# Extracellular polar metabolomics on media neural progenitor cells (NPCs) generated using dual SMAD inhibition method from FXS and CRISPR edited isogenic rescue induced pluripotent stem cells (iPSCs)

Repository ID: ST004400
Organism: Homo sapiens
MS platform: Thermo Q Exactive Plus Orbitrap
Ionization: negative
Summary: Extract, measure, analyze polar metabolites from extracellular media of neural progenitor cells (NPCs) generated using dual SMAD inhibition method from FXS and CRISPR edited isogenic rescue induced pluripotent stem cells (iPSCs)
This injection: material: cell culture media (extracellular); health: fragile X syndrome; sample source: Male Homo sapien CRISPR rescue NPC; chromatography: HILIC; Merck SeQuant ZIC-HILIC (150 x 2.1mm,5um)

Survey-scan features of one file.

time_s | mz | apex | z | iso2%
441 | 197.807 | 1.4e6 | - | -
441 | 195.810 | 1.1e6 | - | -
443 | 160.841 | 9.4e5 | - | -
444 | 78.917 | 1.4e7 | - | -
444 | 132.867 | 1.0e6 | - | -
446 | 135.029 | 5.4e6 | 1 | -
446 | 260.998 | 2.6e6 | 1 | 98
446 | 182.824 | 2.2e6 | - | -
446 | 180.826 | 1.1e6 | - | -
446 | 184.822 | 1.1e6 | - | -
447 | 208.934 | 8.7e6 | - | -
447 | 210.931 | 3.7e6 | - | -
447 | 165.039 | 1.1e6 | - | -
447 | 162.841 | 9.8e5 | - | -
447 | 164.839 | 9.5e5 | - | -
447 | 174.838 | 9.4e5 | 1 | 59
449 | 217.048 | 2.8e7 | 1 | 35
449 | 128.034 | 3.0e6 | - | -
449 | 284.049 | 9.6e5 | - | -
449 | 285.046 | 3.6e6 | 1 | 4
450 | 181.071 | 6.3e6 | 1 | -
450 | 136.876 | 8.9e5 | - | -
450 | 138.874 | 8.9e5 | - | -
451 | 406.902 | 2.0e6 | 1 | 13
451 | 129.892 | 1.3e6 | - | -
451 | 98.966 | 1.2e6 | - | -
451 | 125.023 | 1.2e6 | - | -
451 | 118.903 | 9.8e5 | - | -
452 | 330.919 | 9.5e5 | 1 | 40
452 | 258.921 | 8.6e5 | - | -
453 | 106.040 | 7.2e6 | - | -
453 | 107.035 | 2.6e6 | - | -
453 | 94.924 | 1.2e6 | - | -
453 | 131.889 | 1.2e6 | - | -
454 | 128.891 | 9.1e6 | - | -
454 | 89.023 | 6.8e6 | - | -
454 | 288.909 | 1.7e6 | - | -
456 | 232.924 | 5.7e6 | - | -
456 | 286.912 | 3.9e6 | - | -
456 | 96.968 | 3.4e6 | - | -
456 | 118.903 | 1.4e6 | - | -
456 | 310.902 | 1.1e6 | - | -
457 | 92.927 | 2.0e6 | - | -
459 | 84.942 | 3.4e6 | - | -
459 | 119.034 | 1.3e6 | - | -
460 | 126.935 | 1.3e7 | 1 | 67
460 | 130.888 | 1.0e7 | - | -
460 | 128.034 | 6.6e6 | - | -
460 | 82.945 | 5.1e6 | - | -
460 | 132.885 | 4.3e6 | 1 | -
460 | 302.066 | 1.8e6 | - | -
460 | 116.906 | 1.7e6 | - | -
460 | 130.929 | 1.5e6 | - | -
460 | 125.023 | 1.3e6 | - | -
460 | 133.049 | 1.3e6 | 1 | -
460 | 134.048 | 1.2e6 | - | -
461 | 319.006 | 1.8e6 | 1 | 37
461 | 283.030 | 1.3e6 | 1 | 2
461 | 129.031 | 1.2e6 | 1 | -
461 | 73.028 | 1.1e6 | - | -
461 | 71.012 | 1.0e6 | - | -
463 | 117.018 | 8.8e6 | 1 | 3
463 | 118.903 | 1.7e6 | - | -
463 | 133.051 | 9.6e5 | - | -
464 | 215.032 | 1.3e8 | 1 | 34
464 | 75.007 | 4.5e6 | - | -
464 | 125.023 | 2.3e6 | - | -
464 | 116.906 | 1.9e6 | - | -
464 | 96.968 | 1.8e6 | - | -
464 | 162.838 | 8.7e5 | - | -
466 | 94.979 | 2.1e7 | - | -
466 | 84.942 | 2.8e6 | - | -
466 | 119.034 | 1.6e6 | - | -
466 | 197.807 | 1.5e6 | - | -
466 | 195.810 | 1.1e6 | - | -
466 | 92.974 | 1.0e6 | - | -
467 | 89.023 | 1.0e7 | - | -
469 | 76.969 | 6.9e6 | - | -
469 | 295.007 | 1.0e6 | - | -
470 | 71.012 | 3.8e6 | - | -
470 | 193.065 | 9.1e5 | - | -
471 | 134.046 | 9.9e6 | - | -
471 | 293.010 | 2.7e6 | - | -
471 | 92.974 | 1.0e6 | - | -
473 | 85.028 | 2.7e6 | - | -
473 | 74.023 | 1.3e6 | - | -
474 | 94.979 | 2.7e7 | - | -
474 | 118.050 | 1.1e7 | 1 | -
476 | 76.969 | 7.3e6 | - | -
476 | 88.039 | 3.6e6 | - | -
476 | 87.007 | 1.5e6 | 1 | -
476 | 96.976 | 1.1e6 | - | -
477 | 298.114 | 2.0e6 | 1 | 4
479 | 154.061 | 2.4e7 | 1 | 1
479 | 119.034 | 1.8e6 | - | -
480 | 125.023 | 3.1e6 | - | -
480 | 95.979 | 1.5e6 | - | -
480 | 129.018 | 9.3e5 | - | -
481 | 89.023 | 1.2e7 | - | -
481 | 88.039 | 8.6e6 | 1 | -
481 | 135.029 | 2.0e6 | - | -
481 | 95.012 | 1.1e6 | - | -
483 | 71.012 | 7.0e6 | - | -
483 | 179.055 | 6.8e6 | 1 | -
483 | 143.034 | 3.2e6 | 1 | -
484 | 113.023 | 1.2e7 | - | -
484 | 107.035 | 5.3e6 | 1 | -
484 | 145.051 | 2.2e6 | - | -
484 | 87.007 | 2.0e6 | - | -
484 | 118.040 | 1.3e6 | - | -
484 | 121.051 | 1.2e6 | - | -
484 | 192.087 | 1.1e6 | 1 | -
484 | 157.051 | 1.1e6 | - | -
484 | 171.067 | 9.8e5 | - | -
484 | 120.056 | 9.4e5 | - | -
484 | 159.067 | 8.7e5 | - | -
484 | 130.040 | 8.6e5 | - | -
484 | 547.169 | 1.5e6 | 1 | 6
486 | 367.105 | 1.9e7 | 1 | 3
486 | 128.034 | 1.2e7 | - | -
486 | 106.040 | 9.7e6 | 1 | 3
486 | 101.023 | 7.0e6 | 1 | -
486 | 366.109 | 4.8e6 | - | -
486 | 85.028 | 4.1e6 | 1 | -
486 | 128.932 | 3.3e6 | - | -
486 | 237.091 | 2.9e6 | - | -
486 | 132.056 | 2.2e6 | 1 | -
486 | 83.024 | 1.9e6 | - | -
486 | 84.942 | 1.3e6 | - | -
486 | 83.012 | 1.1e6 | - | -
486 | 92.024 | 1.1e6 | - | -
486 | 148.050 | 1.0e6 | - | -
486 | 136.050 | 8.7e5 | - | -
487 | 161.045 | 1.6e7 | 1 | -
487 | 131.034 | 3.8e6 | 1 | -
487 | 96.976 | 1.1e6 | - | -
487 | 97.028 | 9.8e5 | - | -
487 | 72.992 | 8.9e5 | - | -
488 | 325.125 | 1.2e7 | 1 | 2
488 | 165.039 | 2.2e6 | 1 | -
488 | 73.028 | 1.1e6 | - | -
488 | 130.086 | 1.0e6 | - | -
488 | 367.082 | 9.2e5 | 1 | 4
490 | 145.066 | 1.6e6 | - | -
491 | 94.979 | 3.0e7 | - | -
491 | 95.979 | 1.7e6 | - | -
491 | 307.115 | 1.3e6 | 1 | 4
491 | 101.071 | 1.3e6 | - | -
491 | 96.976 | 1.1e6 | - | -
491 | 187.072 | 8.7e5 | - | -
493 | 127.050 | 2.7e7 | 1 | -
493 | 124.006 | 1.3e7 | 1 | 4
493 | 134.046 | 1.0e7 | - | -
493 | 313.113 | 2.8e6 | 1 | -
493 | 82.028 | 2.1e6 | - | -
493 | 121.028 | 1.0e6 | - | -
494 | 145.061 | 2.7e8 | 1 | 1
494 | 76.969 | 8.1e6 | - | -
494 | 126.935 | 3.3e6 | - | -
494 | 109.039 | 3.3e6 | - | -
494 | 165.018 | 2.2e6 | 1 | -
494 | 146.058 | 2.1e6 | - | -
494 | 82.945 | 1.5e6 | - | -
494 | 125.034 | 1.2e6 | - | -
496 | 94.979 | 3.1e7 | - | -
496 | 128.034 | 3.1e7 | 1 | 2
496 | 290.088 | 1.8e6 | 1 | 2
496 | 101.071 | 1.4e6 | - | -
497 | 466.124 | 2.8e6 | - | -
498 | 125.023 | 2.5e6 | - | -
498 | 115.002 | 1.2e6 | - | -
498 | 96.976 | 1.1e6 | - | -
500 | 487.178 | 1.4e7 | 1 | 4
500 | 113.034 | 1.8e6 | 1 | -
501 | 131.045 | 9.3e6 | 1 | -
501 | 107.035 | 4.5e6 | 1 | -
503 | 341.109 | 3.9e6 | 1 | 3
504 | 473.163 | 2.0e6 | 1 | 5
504 | 319.027 | 1.7e6 | 1 | 4
504 | 377.086 | 1.6e6 | 1 | 31
511 | 145.052 | 1.6e6 | - | -
511 | 91.029 | 9.0e5 | - | -
514 | 94.979 | 1.9e7 | - | -
514 | 74.023 | 3.5e6 | - | -
517 | 104.034 | 1.5e7 | - | -
520 | 74.023 | 4.4e6 | 1 | -
520 | 278.001 | 1.6e6 | - | -
521 | 89.023 | 4.9e6 | - | -
521 | 128.932 | 1.6e6 | - | -
521 | 130.086 | 9.1e5 | - | -
523 | 94.979 | 2.0e7 | - | -
523 | 134.046 | 9.7e6 | - | -
523 | 154.946 | 2.8e6 | - | -
523 | 126.935 | 2.4e6 | - | -
523 | 146.045 | 1.1e6 | 1 | -
524 | 174.040 | 1.3e7 | 1 | 1
524 | 130.050 | 1.0e6 | - | -
526 | 128.932 | 1.5e6 | - | -
531 | 128.932 | 1.3e6 | - | -
536 | 94.979 | 2.0e7 | - | -
538 | 145.051 | 2.0e6 | - | -
538 | 148.051 | 9.2e5 | - | -
538 | 91.029 | 8.7e5 | - | -
540 | 106.040 | 7.8e6 | 1 | -
540 | 107.035 | 5.5e6 | - | -
540 | 118.040 | 1.0e6 | - | -
540 | 122.035 | 9.5e5 | - | -
540 | 157.051 | 8.8e5 | - | -
543 | 94.979 | 2.0e7 | - | -
543 | 133.013 | 1.7e6 | - | -
543 | 112.039 | 9.7e5 | - | -
547 | 133.013 | 2.3e6 | - | -
547 | 208.934 | 1.0e6 | - | -
549 | 94.979 | 2.3e7 | - | -
549 | 112.039 | 1.0e6 | - | -
549 | 96.976 | 8.7e5 | - | -
553 | 175.024 | 1.1e6 | - | -
554 | 154.946 | 4.5e6 | - | -
554 | 87.007 | 1.3e6 | 1 | -
563 | 76.969 | 5.1e6 | - | -
567 | 94.979 | 2.0e7 | - | -
567 | 76.969 | 5.0e6 | - | -
576 | 128.034 | 2.4e6 | - | -
580 | 94.979 | 2.0e7 | - | -
580 | 179.055 | 7.8e6 | 1 | 1
582 | 87.007 | 1.1e6 | - | -
586 | 133.013 | 3.4e6 | 1 | -
589 | 94.979 | 2.0e7 | - | -
589 | 106.040 | 7.7e6 | 1 | 3
589 | 76.969 | 5.4e6 | - | -
589 | 107.035 | 5.4e6 | 1 | -
589 | 128.034 | 2.4e6 | - | -
589 | 132.056 | 2.3e6 | 1 | 2
589 | 145.051 | 2.2e6 | 1 | 4
589 | 83.024 | 1.3e6 | - | -
589 | 121.051 | 1.1e6 | - | -
589 | 91.029 | 1.0e6 | - | -
589 | 122.035 | 9.9e5 | - | -
589 | 148.051 | 9.8e5 | 1 | -
589 | 134.035 | 9.0e5 | - | -
589 | 157.051 | 8.6e5 | - | -
595 | 173.957 | 1.4e6 | - | -
595 | 101.023 | 1.0e6 | - | -
596 | 94.979 | 2.1e7 | - | -
596 | 76.969 | 5.5e6 | - | -
597 | 172.957 | 1.3e7 | - | -
597 | 154.946 | 5.1e6 | - | -
603 | 76.969 | 5.0e6 | - | -
603 | 128.034 | 2.2e6 | - | -
603 | 281.108 | 1.9e6 | 1 | 5
605 | 263.097 | 1.2e6 | 1 | -
606 | 232.924 | 2.5e6 | - | -
606 | 174.954 | 9.5e5 | - | -
609 | 94.979 | 1.9e7 | - | -
615 | 101.023 | 9.7e5 | - | -
616 | 94.979 | 2.2e7 | - | -
616 | 76.969 | 5.4e6 | - | -
621 | 440.133 | 3.5e6 | 1 | 3
622 | 76.969 | 5.2e6 | - | -
622 | 128.034 | 2.2e6 | - | -
623 | 199.969 | 1.6e6 | 1 | 8
632 | 292.892 | 1.0e6 | - | -
632 | 101.023 | 9.0e5 | - | -
633 | 154.946 | 5.2e6 | - | -
638 | 126.935 | 1.1e6 | - | -
639 | 76.969 | 5.0e6 | - | -
646 | 94.979 | 2.3e7 | - | -
646 | 96.959 | 5.9e6 | - | -
646 | 406.903 | 2.9e6 | 1 | 14
648 | 107.035 | 5.6e6 | - | -
648 | 88.987 | 2.7e6 | - | -
648 | 145.051 | 2.3e6 | - | -
648 | 148.051 | 1.2e6 | - | -
648 | 122.035 | 1.2e6 | - | -
648 | 91.029 | 1.2e6 | - | -
648 | 134.035 | 1.1e6 | - | -
648 | 121.040 | 9.9e5 | - | -
648 | 136.050 | 9.3e5 | - | -
648 | 133.050 | 8.5e5 | - | -
651 | 133.013 | 2.9e6 | - | -
652 | 138.970 | 2.6e7 | 1 | 4
652 | 79.956 | 1.6e6 | - | -
653 | 94.979 | 3.2e7 | 1 | 1
653 | 126.935 | 1.0e6 | - | -
655 | 96.959 | 7.2e7 | 1 | 5
655 | 194.927 | 1.2e7 | 1 | 9
655 | 128.034 | 1.9e6 | - | -
656 | 174.936 | 9.4e6 | - | -
656 | 106.040 | 3.7e6 | - | -
656 | 101.023 | 1.1e6 | - | -
658 | 76.969 | 5.3e6 | - | -
658 | 125.023 | 2.5e6 | - | -
661 | 252.915 | 4.3e6 | - | -
662 | 88.987 | 1.9e6 | - | -
664 | 76.969 | 5.5e6 | - | -
664 | 154.946 | 2.8e6 | - | -
664 | 135.944 | 1.4e6 | - | -
664 | 406.903 | 4.2e6 | 1 | 14
665 | 94.979 | 2.3e7 | - | -
665 | 484.880 | 1.3e6 | 1 | 18
666 | 128.034 | 2.1e6 | - | -
675 | 94.979 | 2.0e7 | - | -
678 | 128.034 | 1.8e6 | - | -
681 | 208.934 | 1.0e6 | - | -
685 | 154.946 | 4.8e6 | - | -
687 | 94.979 | 1.9e7 | - | -
688 | 133.013 | 1.6e6 | - | -
692 | 76.969 | 4.5e6 | - | -
697 | 94.979 | 2.0e7 | - | -
698 | 106.040 | 6.7e6 | - | -
698 | 148.051 | 8.8e5 | - | -
707 | 145.051 | 1.7e6 | - | -
707 | 92.024 | 8.6e5 | - | -
708 | 91.029 | 9.3e5 | - | -
708 | 122.035 | 9.2e5 | - | -
710 | 76.969 | 4.8e6 | - | -
710 | 83.024 | 1.4e6 | - | -
713 | 94.979 | 1.8e7 | - | -
717 | 154.946 | 4.8e6 | - | -
717 | 76.969 | 4.6e6 | - | -
720 | 94.979 | 1.9e7 | - | -
721 | 76.969 | 4.7e6 | - | -
724 | 134.046 | 9.0e6 | - | -
726 | 292.892 | 9.9e5 | - | -
736 | 170.942 | 9.5e6 | 1 | 9
736 | 88.969 | 1.6e6 | - | -
739 | 94.979 | 1.9e7 | - | -
740 | 76.969 | 4.7e6 | - | -
743 | 174.954 | 9.8e5 | - | -
745 | 154.946 | 5.2e6 | - | -
749 | 94.979 | 2.1e7 | - | -
752 | 319.064 | 1.4e6 | 1 | 7
753 | 145.097 | 1.2e7 | 1 | -
753 | 165.018 | 3.0e6 | - | -
755 | 209.009 | 5.5e6 | 1 | 1
756 | 76.969 | 4.8e6 | - | -
763 | 94.979 | 2.0e7 | - | -
763 | 76.969 | 4.7e6 | - | -
768 | 161.045 | 6.0e6 | - | -
768 | 154.946 | 5.7e6 | - | -
768 | 232.924 | 2.7e6 | - | -
769 | 94.979 | 1.9e7 | - | -
769 | 134.046 | 9.6e6 | - | -
769 | 76.969 | 4.7e6 | - | -
772 | 173.957 | 1.5e6 | - | -
779 | 76.969 | 4.6e6 | - | -
781 | 192.087 | 1.3e6 | - | -
782 | 131.081 | 5.0e6 | 1 | -
783 | 173.103 | 1.8e7 | 1 | -
785 | 94.979 | 1.9e7 | - | -
785 | 134.046 | 8.9e6 | - | -
785 | 161.045 | 6.0e6 | - | -
786 | 154.946 | 5.3e6 | - | -
788 | 76.969 | 4.5e6 | - | -
796 | 76.969 | 4.6e6 | - | -
798 | 172.957 | 1.5e7 | 1 | -
798 | 154.946 | 5.7e6 | - | -
799 | 94.979 | 1.9e7 | - | -
801 | 76.969 | 4.4e6 | - | -
802 | 94.992 | 1.1e6 | - | -
808 | 94.979 | 1.8e7 | - | -
812 | 112.936 | 1.1e6 | - | -
814 | 94.992 | 1.2e6 | - | -
822 | 134.046 | 8.6e6 | - | -
825 | 161.045 | 5.7e6 | - | -
825 | 94.992 | 1.3e6 | - | -
833 | 134.046 | 8.4e6 | - | -
833 | 76.969 | 4.3e6 | - | -
833 | 154.946 | 3.9e6 | - | -
834 | 94.992 | 1.5e6 | - | -
841 | 94.979 | 1.7e7 | - | -
846 | 134.046 | 8.4e6 | - | -
854 | 94.979 | 1.6e7 | - | -
854 | 76.969 | 4.0e6 | - | -
860 | 94.979 | 1.6e7 | - | -
861 | 154.946 | 3.2e6 | - | -
869 | 94.979 | 1.6e7 | - | -
870 | 161.045 | 5.7e6 | - | -
877 | 154.946 | 2.5e6 | - | -
880 | 94.979 | 1.5e7 | - | -
883 | 94.992 | 2.2e6 | - | -
903 | 134.046 | 8.2e6 | - | -
903 | 154.946 | 1.6e6 | - | -
906 | 94.992 | 2.7e6 | - | -
909 | 94.979 | 1.5e7 | - | -
909 | 134.046 | 8.2e6 | - | -
911 | 161.045 | 5.9e6 | - | -
916 | 134.046 | 8.6e6 | - | -
922 | 161.045 | 5.9e6 | - | -
937 | 161.045 | 5.9e6 | - | -
938 | 94.979 | 1.4e7 | - | -
938 | 107.035 | 4.6e6 | - | -
938 | 94.992 | 3.4e6 | - | -
938 | 91.029 | 9.8e5 | - | -
946 | 484.880 | 4.1e6 | 1 | 20
950 | 134.046 | 9.0e6 | - | -
950 | 135.944 | 9.7e5 | - | -
953 | 94.992 | 3.7e6 | - | -
960 | 134.046 | 9.5e6 | - | -
960 | 161.045 | 5.9e6 | - | -
964 | 94.979 | 1.4e7 | - | -
969 | 94.992 | 4.2e6 | - | -
984 | 134.046 | 8.9e6 | - | -
987 | 94.992 | 4.9e6 | - | -
